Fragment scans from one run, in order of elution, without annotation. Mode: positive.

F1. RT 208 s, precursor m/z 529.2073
mz: 321.1198, 322.1221, 136.0656, 278.1335, 292.1407, 338.1480, 277.1326, 248.1039, 119.0394, 293.1458, 484.1856, 485.1894, 323.1901, 201.0432, 252.1172, 282.8233, 496.1611, 428.1967, 212.0243, 222.0722, 383.0387, 395.8347, 466.9033, 512.2039, 263.1077, 338.1829, 411.9782, 440.2103, 468.2702, 250.1093, 264.1173, 501.2217, 467.1474, 196.9043, 411.1877, 172.0399
relative abundance: 1000, 486, 306, 257, 247, 241, 224, 214, 171, 146, 127, 120, 115, 111, 110, 110, 108, 104, 103, 103, 103, 103, 103, 101, 96, 96, 94, 94, 94, 92, 92, 92, 91, 89, 89, 87

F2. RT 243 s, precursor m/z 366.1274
mz: 160.0325, 106.0530, 201.0568, 114.0262, 333.0896, 87.0101, 175.0648, 173.0660, 241.0548, 276.0643, 128.0477, 213.0604, 107.0533, 146.0504, 190.0251, 259.0680, 133.0547, 223.1014, 94.0478, 174.0458, 135.0757, 179.0805, 296.1357, 253.0892, 279.1033, 285.1215, 178.0798, 191.0735, 200.0299, 213.0939, 214.0671, 299.0602, 203.0750, 91.0437, 113.0214, 261.1023
relative abundance: 1000, 561, 476, 462, 342, 310, 245, 224, 224, 224, 194, 187, 176, 173, 169, 164, 159, 150, 143, 143, 141, 141, 141, 139, 139, 139, 136, 136, 136, 134, 134, 134, 132, 129, 129, 129

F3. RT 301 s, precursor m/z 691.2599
mz: 691.2621, 661.2394, 395.1387, 660.2479, 545.1851, 659.2265, 231.9708, 432.7421, 115.0274, 97.0893, 271.1449, 596.9557, 221.0807, 662.2194, 263.9912, 602.2428, 689.3477, 115.0637, 484.2074, 513.2020, 628.5438, 362.2002, 176.0603, 515.9746, 674.2412, 674.3520, 676.2426, 556.1800, 576.9891, 507.4533, 548.6113, 572.7139, 645.1177, 616.2302, 662.5161, 601.2081
relative abundance: 1000, 116, 102, 99, 90, 89, 86, 85, 81, 79, 79, 77, 75, 75, 71, 71, 71, 70, 70, 70, 70, 69, 67, 67, 66, 66, 66, 65, 65, 63, 63, 63, 63, 62, 62, 61

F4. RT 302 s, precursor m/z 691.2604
mz: 691.2590, 659.2363, 660.2422, 673.2477, 224.1507, 661.2566, 616.2305, 314.3421, 614.2436, 500.1718, 662.2626, 431.2425, 655.2352, 400.7620, 528.3208, 437.0703, 448.0560, 634.3735, 444.9895, 531.1824, 613.2339, 399.1082, 527.2339, 602.2910, 603.2231, 339.7466, 549.0167, 566.7689, 675.2567, 311.1430, 393.1813, 466.5038, 675.3025, 97.0482, 406.1764, 602.2321
relative abundance: 1000, 230, 184, 163, 107, 101, 99, 93, 93, 85, 85, 79, 79, 78, 78, 77, 77, 77, 74, 73, 73, 72, 72, 72, 72, 70, 70, 69, 69, 68, 68, 68, 68, 66, 66, 66

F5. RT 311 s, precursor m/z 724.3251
mz: 445.0728, 427.0575, 722.2681, 283.0103, 447.0814, 724.3151, 350.9124, 427.4242, 188.9467, 203.0607, 343.0007, 365.1041, 410.1643, 562.9938, 82.9304, 262.2434, 361.3534, 309.0181, 321.2345, 361.1153, 284.0226, 606.3273, 292.8428, 429.0697, 446.0707, 198.8533, 445.5390, 349.2025, 678.4727, 419.7124, 304.2596, 318.7453, 398.9572, 521.8615, 347.9575, 345.9634
relative abundance: 1000, 807, 291, 230, 211, 183, 154, 154, 148, 143, 141, 130, 130, 128, 126, 126, 124, 122, 122, 117, 115, 115, 113, 113, 111, 109, 107, 104, 104, 102, 100, 100, 100, 100, 98, 96

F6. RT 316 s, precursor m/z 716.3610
mz: 276.2635, 294.2758, 277.2681, 261.0321, 259.2363, 122.0842, 147.1066, 295.2716, 107.0744, 161.1229, 219.2069, 97.0874, 108.0718, 716.3653, 111.1073, 248.0605, 125.0293, 191.0677, 84.0753, 205.1880, 698.3384, 386.2472, 86.0465, 326.7736, 347.9630, 94.9019, 120.0732, 275.2456, 109.0163, 234.2229, 345.9651, 413.1409, 96.0656, 281.1708, 328.7638, 140.0584
relative abundance: 1000, 284, 255, 188, 143, 97, 90, 78, 76, 72, 69, 69, 64, 60, 58, 58, 58, 58, 57, 56, 56, 55, 54, 51, 51, 51, 50, 50, 49, 49, 49, 49, 48, 48, 48, 47

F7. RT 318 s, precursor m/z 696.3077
mz: 533.2730, 138.1146, 286.1860, 550.2278, 309.9516, 602.7735, 187.0875, 353.1884, 293.0535, 511.1475, 569.0375, 192.0250, 340.1421, 391.8734, 286.7344, 339.1712, 490.1392, 357.1257, 252.9433, 538.0835, 446.7269, 555.0692, 488.9121, 531.1890, 693.3040, 521.2362, 612.1705, 628.3791, 432.8246, 471.0181, 365.1038, 545.7513, 249.1761, 346.9362, 534.2838, 200.1194
relative abundance: 1000, 778, 767, 734, 656, 656, 644, 644, 634, 622, 622, 611, 611, 611, 600, 600, 600, 589, 567, 567, 545, 533, 522, 522, 511, 489, 489, 489, 467, 467, 456, 456, 445, 445, 445, 434

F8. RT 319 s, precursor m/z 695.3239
mz: 695.3268, 213.1660, 124.0706, 203.0831, 238.0564, 169.0980, 365.7915, 476.9904, 581.0544, 247.0999, 518.5684, 473.8264, 643.4724, 203.0548, 683.7324, 257.0924, 693.6650, 535.2788, 635.3494, 188.1331, 233.0740, 352.8110, 560.6044, 648.6209, 275.1958, 520.2003, 314.9623, 410.0471, 533.2688, 350.2542, 426.9882, 530.5476, 536.2773, 204.0532, 351.8521, 451.0648
relative abundance: 1000, 192, 159, 159, 152, 150, 145, 145, 138, 131, 131, 129, 129, 124, 124, 122, 122, 119, 119, 117, 117, 117, 117, 117, 115, 115, 112, 112, 112, 110, 110, 110, 110, 108, 108, 108

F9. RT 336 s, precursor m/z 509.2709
mz: 509.2727, 257.0894, 331.8165, 429.7905, 135.1171, 219.1606, 81.0476, 107.0778, 195.0895, 231.0966, 321.1667, 341.2063, 454.2075, 228.0484, 316.9979, 145.0882, 203.0451, 287.0612, 185.0349, 210.1929, 293.0128, 297.0796, 351.1405, 391.2836, 471.8384, 212.8876, 452.1804, 259.0726, 275.1531, 379.2197, 387.3495, 326.9028, 159.1112, 337.1134, 346.9253, 469.2038
relative abundance: 1000, 169, 151, 149, 147, 147, 143, 143, 138, 138, 138, 138, 136, 132, 127, 123, 116, 114, 112, 112, 112, 112, 110, 105, 105, 99, 99, 96, 96, 94, 94, 92, 90, 90, 90, 88

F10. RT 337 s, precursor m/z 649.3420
mz: 649.3367, 437.1915, 337.0944, 300.2953, 510.2855, 537.1066, 338.1032, 642.1121, 269.8469, 521.1668, 552.5807, 224.9906, 359.2063, 337.0513, 136.0732, 231.2145, 89.9404, 517.0499, 289.1769, 309.7419, 347.0987, 402.2196, 281.0807, 350.0313, 299.1183, 547.2433, 440.6515, 487.2977, 493.2735, 428.6950, 382.8050, 492.8321, 572.5284, 228.1415, 292.8801, 348.8088
relative abundance: 1000, 226, 173, 153, 144, 138, 124, 122, 118, 118, 117, 115, 115, 113, 107, 107, 106, 106, 104, 100, 100, 100, 97, 97, 95, 95, 93, 91, 87, 84, 82, 82, 82, 80, 80, 80

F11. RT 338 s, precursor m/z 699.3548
mz: 699.3572, 537.2996, 697.3505, 252.7915, 274.2139, 188.1467, 339.3761, 183.1143, 334.2686, 348.1220, 303.2199, 316.6721, 195.0838, 266.9839, 474.8394, 552.9541, 326.8702, 581.1215, 697.4996, 135.0731, 345.2830, 212.0442, 229.1453, 509.2804, 418.2878, 697.3385, 336.2581, 660.5215, 181.1130, 261.2302, 505.2387, 121.0882, 377.7574, 557.0847, 696.6996, 159.1035
relative abundance: 1000, 159, 157, 80, 80, 79, 79, 76, 76, 76, 74, 74, 68, 68, 68, 68, 67, 67, 67, 66, 66, 64, 64, 63, 61, 61, 60, 60, 58, 58, 58, 57, 55, 55, 55, 54

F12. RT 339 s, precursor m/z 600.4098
mz: 582.4007, 583.3992, 104.0949, 132.0882, 584.4109, 344.8916, 285.1310, 407.0538, 105.1008, 234.1253, 372.8321, 545.3148, 237.0484, 117.0598, 133.1186, 313.9295, 337.0987, 274.9354, 385.0990, 437.3275, 332.2681, 184.0625, 255.0819, 434.2852, 459.7825, 582.5570, 499.9090, 177.1222, 324.7855, 155.0597, 351.8596, 375.0656, 582.5169, 367.1692, 493.3129, 106.1007
relative abundance: 1000, 413, 329, 171, 145, 84, 70, 70, 67, 66, 64, 64, 63, 62, 62, 62, 61, 59, 58, 58, 57, 55, 55, 55, 55, 55, 54, 52, 52, 51, 49, 49, 48, 47, 45, 44

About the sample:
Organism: Porites
Acquired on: maXis
Study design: Coral (Porites) samples were collected to allow 3D visualization of the coral metabolome.
Sample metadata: material: coral tissue
Title: 3D Coral Metabolomics
Tags: coral
